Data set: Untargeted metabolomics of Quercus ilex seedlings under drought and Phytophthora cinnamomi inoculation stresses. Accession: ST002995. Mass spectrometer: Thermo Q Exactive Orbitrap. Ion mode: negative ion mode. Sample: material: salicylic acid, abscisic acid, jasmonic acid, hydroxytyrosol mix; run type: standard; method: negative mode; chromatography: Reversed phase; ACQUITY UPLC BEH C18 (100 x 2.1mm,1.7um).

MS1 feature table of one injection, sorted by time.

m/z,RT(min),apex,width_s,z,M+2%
596.9344,10.91,1.8e5,12,-,-
246.8863,10.91,1.4e5,7,-,-
769.8300,10.91,1.1e5,6,-,-
458.8625,10.91,1.1e5,4,-,-
808.7732,10.91,1.1e5,8,-,-
500.9140,10.91,1.1e5,7,-,-
299.2589,10.92,4.4e5,3,-,-
142.9288,10.92,2.2e5,67,-,-
475.1746,10.92,1.8e5,35,-,-
730.8379,10.92,1.4e5,12,-,-
172.9412,10.92,1.2e5,19,-,-
582.8297,10.92,1.1e5,15,-,-
327.0307,10.92,8.7e4,10,-,-
98.9391,10.94,1.2e6,322,-,-
116.9208,10.94,7.1e5,301,-,-
333.9379,10.94,2.1e5,31,-,-
382.9252,10.94,1.9e5,90,-,-
714.8425,10.94,1.6e5,67,-,-
470.8829,10.94,1.3e5,7,-,-
616.8752,10.94,1.1e5,12,-,-
148.9496,10.94,1.1e5,12,-,-
148.0614,10.94,1.1e5,27,-,-
162.0489,10.94,1.0e5,21,-,-
324.9179,10.94,1.0e5,7,-,-
112.4189,10.95,7.8e5,7,-,-
652.8719,10.95,1.2e5,6,-,-
868.8027,10.95,1.2e5,18,-,-
247.1106,10.95,8.1e4,5,-,-
132.9424,10.97,5.6e5,212,-,-
96.9713,10.97,1.9e5,16,-,-
567.9048,10.97,1.3e5,27,-,-
146.0246,10.97,1.2e5,15,-,-
99.9257,10.98,1.1e6,150,-,-
441.2524,10.98,9.5e5,5,1,-
113.5565,10.98,6.6e5,14,-,-
277.1839,10.98,2.3e5,4,-,-
735.8374,10.98,1.7e5,7,-,-
215.9936,10.98,1.7e5,25,-,-
562.9733,10.98,1.1e5,7,-,-
96.9726,10.98,1.1e5,4,-,-
291.1999,10.99,3.2e5,7,-,-
398.8860,10.99,2.9e5,144,-,-
667.8498,10.99,1.4e5,7,-,-
133.9234,10.99,8.5e4,6,-,-
469.2657,11.01,9.8e5,6,1,-
112.9982,11.01,2.6e5,15,-,-
793.8622,11.01,1.3e5,14,-,-
165.0406,11.02,1.3e5,8,-,-
876.7604,11.02,1.2e5,12,-,-
112.4196,11.03,6.4e5,6,-,-
113.5554,11.03,6.3e5,4,-,-
640.8388,11.03,1.2e5,7,-,-
732.8284,11.03,1.1e5,8,-,-
390.8742,11.03,1.0e5,11,-,-
485.2787,11.05,4.7e5,4,-,-
248.9728,11.05,2.4e5,16,-,-
180.9812,11.05,1.2e5,25,-,-
355.1579,11.06,5.2e5,3,-,-
117.0193,11.06,1.6e5,25,-,-
112.9720,11.07,2.6e5,23,-,-
112.9400,11.07,8.4e4,9,-,-
113.9262,11.09,3.1e5,257,-,-
445.2600,11.09,2.7e5,5,-,-
529.3045,11.09,2.1e5,3,-,-
234.9486,11.09,8.6e4,7,-,-
381.1736,11.10,3.1e5,3,-,-
458.8622,11.10,1.2e5,14,-,-
233.9477,11.10,1.2e5,25,-,-
180.9647,11.12,1.5e5,31,-,-
461.8813,11.12,1.1e5,15,-,-
559.3458,11.13,1.2e5,5,-,-
128.0353,11.13,1.0e5,12,-,-
483.2817,11.14,1.8e5,4,-,-
112.9999,11.14,1.4e5,20,-,-
145.9416,11.14,1.2e5,22,-,-
246.8864,11.14,1.1e5,7,-,-
500.9141,11.14,1.0e5,4,-,-
327.1797,11.16,6.1e5,13,-,-
394.1748,11.16,3.3e5,12,-,-
327.1902,11.16,3.0e5,12,-,-
462.1625,11.16,1.8e5,11,-,-
367.2309,11.16,1.1e5,19,-,-
96.9723,11.16,1.1e5,17,-,-
455.1421,11.16,1.1e5,5,-,-
96.9726,11.16,1.0e5,4,-,-
789.8517,11.17,2.5e5,7,-,-
619.8820,11.17,1.1e5,7,-,-
837.8186,11.18,1.6e5,11,-,-
857.8383,11.18,1.5e5,28,-,-
665.1209,11.18,1.2e5,8,-,-
740.8448,11.18,1.1e5,11,-,-
498.9157,11.21,6.1e5,156,1,-
248.9736,11.21,2.1e5,11,-,-
174.9637,11.21,1.5e5,17,-,-
180.9812,11.21,1.2e5,16,-,-
664.8414,11.21,1.2e5,9,-,-
636.8646,11.21,1.2e5,7,-,-
159.0298,11.21,1.1e5,33,-,-
402.8569,11.21,9.0e4,7,-,-
248.9467,11.23,2.1e5,18,-,-
432.9256,11.23,1.7e5,35,-,-
157.0116,11.23,1.4e5,31,-,-
736.8036,11.23,1.1e5,13,-,-
448.8596,11.23,1.0e5,16,-,-
823.8449,11.24,2.0e5,26,-,-
713.8409,11.24,1.0e5,9,-,-
509.8793,11.24,9.6e4,10,-,-
708.8259,11.24,9.0e4,8,-,-
474.2110,11.25,2.0e5,10,-,-
291.1998,11.25,1.9e5,6,-,-
715.8467,11.25,1.3e5,13,-,-
766.8214,11.25,1.0e5,5,-,-
165.0191,11.25,9.3e4,4,-,-
361.1664,11.27,7.4e5,6,1,-
445.2082,11.27,3.0e5,10,-,-
459.2758,11.27,2.9e5,16,-,-
429.1538,11.27,2.7e5,5,-,-
628.8732,11.27,2.4e5,109,-,-
497.1413,11.27,1.8e5,3,-,-
112.9957,11.27,1.8e5,9,-,-
113.1532,11.27,1.5e5,10,-,-
770.8650,11.27,1.1e5,28,-,-
113.5569,11.28,5.7e5,20,-,-
803.8251,11.28,2.1e5,15,-,-
738.8460,11.28,1.2e5,6,-,-
162.0489,11.28,1.2e5,13,-,-
198.9363,11.28,1.2e5,13,-,-
96.9726,11.28,1.2e5,9,-,-
672.8587,11.29,1.6e5,57,-,-
996.8208,11.29,1.2e5,5,-,-
820.8379,11.29,1.2e5,12,-,-
662.7995,11.29,1.1e5,15,-,-
939.7993,11.29,9.4e4,13,-,-
503.8732,11.29,9.0e4,5,-,-
340.8629,11.29,8.9e4,8,-,-
721.8629,11.31,3.4e5,11,-,-
619.8825,11.31,1.3e5,26,-,-
599.8631,11.31,1.3e5,8,-,-
459.3268,11.32,6.0e5,4,-,-
871.8127,11.32,1.4e5,7,-,-
113.1535,11.32,1.3e5,7,-,-
650.8149,11.32,1.2e5,13,-,-
158.9909,11.32,1.1e5,5,-,-
540.8561,11.32,1.1e5,6,-,-
698.8350,11.32,1.0e5,9,-,-
152.9781,11.32,9.1e4,3,-,-
128.9595,11.33,1.5e5,30,-,-
174.9498,11.33,1.4e5,38,-,-
706.8210,11.33,1.2e5,5,-,-
674.8369,11.33,1.2e5,12,-,-
383.1893,11.35,4.7e5,3,-,-
521.9132,11.36,6.6e5,132,-,-
112.9932,11.36,3.4e5,12,-,-
431.1923,11.36,2.0e5,8,-,-
545.8494,11.36,1.2e5,11,-,-
450.9129,11.36,9.6e4,16,-,-
387.1142,11.38,1.7e5,36,-,-
130.9491,11.38,9.8e4,9,-,-
96.9719,11.38,9.0e4,5,-,-
149.0453,11.38,8.7e4,5,-,-
354.2188,11.39,2.4e5,24,-,-
210.8839,11.39,1.0e5,8,-,-
368.8681,11.40,1.2e5,11,-,-
681.8244,11.40,9.8e4,8,-,-
573.3196,11.42,9.6e5,5,-,-
591.2781,11.42,7.3e5,3,-,-
174.9637,11.42,1.5e5,11,-,-
559.3465,11.42,1.3e5,27,-,-
401.9253,11.42,1.3e5,11,-,-
112.4200,11.43,5.6e5,11,-,-
113.1533,11.43,1.7e5,7,-,-
740.8454,11.43,8.9e4,5,-,-
568.9015,11.44,1.3e5,20,-,-
328.8893,11.44,8.9e4,8,-,-
726.8758,11.44,8.8e4,6,-,-
493.1875,11.44,8.7e4,13,-,-
291.1998,11.46,1.4e5,5,-,-
96.9725,11.46,1.2e5,11,-,-
118.0297,11.46,9.2e4,7,-,-
854.8306,11.47,6.6e5,130,-,-
764.8471,11.47,1.6e5,30,-,-
316.9655,11.47,1.5e5,24,-,-
636.8635,11.47,1.2e5,5,-,-
684.8615,11.48,3.0e5,9,-,-
990.8041,11.48,2.1e5,119,-,-
749.8108,11.48,1.1e5,12,-,-
720.8576,11.48,1.1e5,13,-,-
353.2153,11.50,8.7e5,27,-,-
770.8649,11.50,1.8e5,39,-,-
738.8457,11.50,1.2e5,13,-,-
868.8041,11.50,1.2e5,13,-,-
146.0246,11.50,1.1e5,10,-,-
340.8630,11.50,9.6e4,5,-,-
505.3326,11.51,6.3e5,3,-,-
91.4602,11.51,3.8e5,5,-,-
205.0336,11.51,1.5e5,41,-,-
574.3238,11.51,1.3e5,3,-,-
143.9518,11.51,9.1e4,3,-,-
459.3267,11.53,8.3e5,5,1,-
755.8570,11.53,3.3e5,38,-,-
421.2030,11.53,1.7e5,5,-,-
567.9050,11.54,1.3e5,32,-,-
191.9462,11.54,1.2e5,18,-,-
740.8460,11.54,1.1e5,5,-,-
508.8471,11.54,1.0e5,7,-,-
860.7806,11.54,8.5e4,5,-,-
527.8791,11.55,1.4e5,20,-,-
715.8173,11.57,1.3e5,22,-,-
644.8232,11.57,1.2e5,12,-,-
817.8282,11.57,1.1e5,3,-,-
180.9664,11.57,1.0e5,5,-,-
783.8338,11.58,1.6e5,11,-,-
802.8170,11.58,1.4e5,9,-,-
173.9093,11.58,9.4e4,6,-,-
786.8428,11.59,1.0e6,138,-,-
363.9422,11.59,3.9e5,145,-,-
749.8405,11.59,1.4e5,4,-,-
712.8094,11.59,1.1e5,9,-,-
681.8528,11.59,1.1e5,16,-,-
318.9518,11.61,5.1e5,146,-,-
517.2992,11.61,2.5e5,3,-,-
305.2154,11.61,1.8e5,12,-,-
131.0198,11.61,1.1e5,11,-,-
346.8858,11.61,1.0e5,3,-,-
113.5547,11.62,5.8e5,3,-,-
518.8854,11.62,1.2e5,27,-,-
112.4198,11.63,7.1e5,4,-,-
860.8476,11.63,4.5e5,123,-,-
569.3360,11.63,2.8e5,3,-,-
248.9735,11.63,1.8e5,9,-,-
774.8089,11.63,1.3e5,23,-,-
149.0242,11.63,9.8e4,24,-,-
385.9385,11.65,9.9e5,160,-,-
364.9371,11.65,3.7e5,112,-,-
657.8883,11.65,3.1e5,128,-,-
820.8383,11.65,1.5e5,23,-,-
984.7875,11.65,1.2e5,7,-,-
640.8389,11.65,1.2e5,19,-,-
96.9663,11.65,1.2e5,19,-,-
91.4604,11.66,3.6e5,5,-,-
719.8584,11.66,3.1e5,120,-,-
500.9139,11.66,1.4e5,35,-,-
527.4463,11.66,1.1e5,13,-,-
792.8596,11.68,8.3e5,128,-,-
100.9368,11.68,1.8e5,11,-,-
164.9444,11.68,1.2e5,23,-,-
635.8919,11.68,1.2e5,5,-,-
1012.7363,11.68,1.2e5,16,-,-
305.0490,11.68,1.1e5,6,-,-
310.8798,11.68,1.1e5,3,-,-
113.5564,11.69,7.3e5,22,-,-
112.4187,11.69,6.4e5,9,-,-
189.9314,11.69,3.2e5,151,-,-
702.8771,11.69,2.2e5,89,-,-
157.0116,11.69,1.2e5,9,-,-
448.8598,11.69,9.5e4,14,-,-
916.8008,11.70,1.9e5,81,-,-
928.8354,11.72,2.6e5,56,-,-
179.0141,11.72,1.5e5,6,-,-
534.8594,11.72,1.4e5,18,-,-
138.0195,11.72,1.2e5,11,-,-
650.8410,11.72,8.4e4,5,-,-
793.8626,11.73,2.0e5,35,-,-
636.8649,11.73,1.6e5,11,-,-
432.9258,11.73,1.5e5,51,-,-
265.9506,11.73,1.1e5,9,-,-
430.9280,11.74,9.2e5,157,-,-
589.9008,11.74,5.3e5,138,1,-
182.9771,11.74,2.6e5,146,-,-
652.8716,11.74,1.8e5,56,-,-
500.8635,11.74,1.4e5,13,-,-
522.9141,11.76,2.6e5,82,-,-
503.8733,11.76,1.7e5,19,-,-
804.7903,11.76,1.2e5,7,-,-
996.8217,11.76,9.6e4,7,-,-
848.8153,11.77,3.7e5,95,-,-
674.8356,11.77,1.9e5,35,-,-
715.8465,11.77,1.6e5,31,-,-
783.8338,11.77,1.5e5,9,-,-
316.9663,11.77,1.5e5,21,-,-
469.8797,11.77,1.4e5,11,-,-
96.9728,11.77,1.4e5,16,-,-
387.1142,11.77,1.3e5,20,-,-
1012.7358,11.78,1.8e5,19,-,-
583.3518,11.78,1.7e5,7,-,-
128.0353,11.78,1.5e5,7,-,-
738.8458,11.78,1.3e5,18,-,-
299.2589,11.78,1.3e5,15,-,-
658.8892,11.78,1.2e5,80,-,-
720.8579,11.78,1.1e5,11,-,-
742.8218,11.78,9.2e4,5,-,-
823.8451,11.80,1.9e5,29,-,-
100.9369,11.80,1.8e5,8,-,-
749.8112,11.80,1.7e5,11,-,-
715.8169,11.80,1.4e5,13,-,-
91.4606,11.81,4.0e5,2,-,-
540.8558,11.81,1.5e5,25,-,-
602.8712,11.81,1.4e5,15,-,-
651.8709,11.83,4.0e5,126,-,-
114.9492,11.83,2.0e5,26,-,-
820.7579,11.83,1.3e5,12,-,-
681.8527,11.83,1.2e5,7,-,-
173.9093,11.83,1.1e5,16,-,-
687.8695,11.84,2.7e5,11,-,-
386.9394,11.85,3.9e5,133,-,-
922.8191,11.85,3.7e5,101,-,-
787.8455,11.85,2.1e5,83,-,-
316.9664,11.85,1.5e5,29,-,-
798.8163,11.85,1.3e5,7,-,-
145.9416,11.85,1.2e5,34,-,-
408.8504,11.85,9.4e4,11,-,-
653.5837,11.87,1.1e6,3,-,-
721.5709,11.87,1.0e6,2,-,-
739.5290,11.87,7.8e5,2,-,-
248.9728,11.87,2.1e5,7,-,-
855.8327,11.87,1.4e5,42,-,-
232.9146,11.87,1.3e5,19,-,-
305.2155,11.87,1.3e5,6,-,-
180.0595,11.87,1.2e5,10,-,-
619.8824,11.87,1.2e5,12,-,-
766.8225,11.88,2.9e5,34,-,-
704.8516,11.88,1.8e5,54,-,-
113.1534,11.88,1.5e5,36,-,-
71.0138,11.88,1.1e5,6,-,-
143.9518,11.88,1.0e5,11,-,-
690.8784,11.89,2.0e5,33,-,-
113.0118,11.89,1.5e5,16,-,-
163.0036,11.89,1.2e5,7,-,-
383.3527,11.91,4.7e5,3,-,-
752.8496,11.91,2.5e5,59,-,-
837.8185,11.91,1.8e5,27,-,-
332.6753,11.91,1.3e5,10,-,-
720.8582,11.91,1.2e5,8,-,-
866.8004,11.91,1.2e5,7,-,-
448.8597,11.91,1.0e5,11,-,-
500.9140,11.91,9.3e4,6,-,-
475.1749,11.92,2.1e5,9,-,-
316.9284,11.92,1.6e5,125,-,-
447.9090,11.93,5.4e5,145,-,-
408.3032,11.93,4.9e5,3,-,-
407.1870,11.93,4.2e5,14,1,-
725.8750,11.93,2.1e5,110,-,-
248.9467,11.93,2.0e5,11,-,-
670.8586,11.93,1.7e5,7,-,-
764.8471,11.93,1.6e5,25,-,-
206.9726,11.93,1.6e5,21,-,-
179.0141,11.93,1.5e5,9,-,-
857.8384,11.93,1.5e5,27,-,-
180.9647,11.93,1.4e5,42,-,-
382.9252,11.93,1.4e5,62,-,-
401.9252,11.93,1.3e5,34,-,-
116.0254,11.93,1.3e5,15,-,-
735.8373,11.95,3.5e5,33,-,-
393.8935,11.95,3.0e5,136,-,-
115.9569,11.95,1.4e5,135,-,-
527.4467,11.95,1.2e5,14,-,-
572.8695,11.95,1.2e5,12,-,-
534.8574,11.95,1.1e5,7,-,-
453.9261,11.96,8.1e5,139,-,-
545.2790,11.96,2.4e5,5,-,-
871.8121,11.96,1.5e5,29,-,-
636.8643,11.96,1.3e5,5,-,-
114.9339,11.98,1.4e5,7,-,-
164.9444,11.98,1.3e5,8,-,-
781.8290,11.98,1.1e5,5,-,-
933.7831,11.98,1.1e5,8,-,-
100.9368,11.99,1.7e5,9,-,-
582.8545,11.99,1.2e5,9,-,-
460.8935,11.99,1.2e5,10,-,-
797.8088,12.00,1.2e5,7,-,-
690.8459,12.00,1.0e5,8,-,-
334.8696,12.00,1.0e5,7,-,-
645.8540,12.02,1.6e5,36,-,-
233.1545,12.02,1.5e5,11,-,-
232.9146,12.02,1.4e5,17,-,-
583.8838,12.03,4.4e5,135,-,-
367.2309,12.03,4.2e5,29,1,-
715.8169,12.03,1.7e5,4,-,-
758.8654,12.03,1.6e5,5,-,-
713.8407,12.03,1.6e5,43,-,-
198.9363,12.03,1.5e5,16,-,-
128.9284,12.03,9.1e4,6,-,-
113.5569,12.04,6.0e5,13,-,-
536.8838,12.04,3.0e5,127,-,-
177.0404,12.04,1.4e5,56,-,-
500.9142,12.04,1.2e5,7,-,-
820.8375,12.06,1.4e5,9,-,-
571.8590,12.07,1.8e5,9,-,-
616.8730,12.07,1.2e5,6,-,-
113.5560,12.08,7.8e5,8,-,-
112.4185,12.08,7.6e5,10,-,-
837.8188,12.08,1.6e5,15,-,-
113.5708,12.08,1.4e5,11,-,-
714.8423,12.10,1.2e5,14,-,-
161.9797,12.10,9.4e4,4,-,-
132.9482,12.11,1.2e5,9,-,-
91.4608,12.13,2.2e5,5,-,-
450.8985,12.13,1.7e5,133,-,-
602.8711,12.13,1.6e5,14,-,-
112.4047,12.13,1.4e5,77,-,-
